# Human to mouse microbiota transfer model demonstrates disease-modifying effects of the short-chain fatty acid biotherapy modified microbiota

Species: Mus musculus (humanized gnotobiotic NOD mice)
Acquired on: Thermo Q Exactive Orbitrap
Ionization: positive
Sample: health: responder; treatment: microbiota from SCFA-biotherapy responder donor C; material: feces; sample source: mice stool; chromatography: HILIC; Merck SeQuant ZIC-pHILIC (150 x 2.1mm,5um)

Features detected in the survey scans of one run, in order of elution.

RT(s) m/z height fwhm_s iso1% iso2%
587 331.1501 2.0e6 25 - -
587 198.1132 1.8e6 25 - -
587 196.1085 1.7e6 15 - -
587 114.0551 1.6e6 34 - -
587 326.0380 1.4e6 17 - -
588 237.1602 3.4e6 22 - -
588 191.1029 2.3e6 33 - -
588 168.0770 1.9e6 13 - -
588 293.1236 1.7e6 15 - -
588 269.1254 1.4e6 20 - -
589 253.0934 5.6e6 16 - -
589 113.0347 1.8e6 11 - -
589 175.1084 1.8e6 19 - -
589 138.0552 1.7e6 20 - -
589 312.1617 1.2e6 18 - -
590 319.1409 1.4e6 26 - -
590 149.0812 1.3e6 20 - -
590 297.1085 1.2e6 25 - -
591 154.0866 4.9e6 15 - -
591 276.1084 3.6e6 55 - -
591 314.1729 1.8e6 12 - -
591 245.0773 1.6e6 18 - -
591 171.0655 1.4e6 63 - -
591 336.1922 1.4e6 27 - -
591 466.2274 1.1e6 20 - -
592 256.1403 4.0e6 33 - -
592 232.1297 2.2e6 55 - -
592 167.0376 1.9e6 35 - -
592 461.2407 1.8e6 13 - -
592 410.1602 1.5e6 19 - -
592 243.0969 1.4e6 11 - -
593 164.0744 4.9e6 13 - -
593 171.1131 2.8e6 55 - -
593 209.0926 2.3e6 20 - -
593 439.2556 1.9e6 17 - -
593 316.1013 1.7e6 30 - -
593 348.1925 1.6e6 47 - -
593 388.1875 1.6e6 21 - -
593 103.0543 1.4e6 11 - -
593 344.1472 1.3e6 22 - -
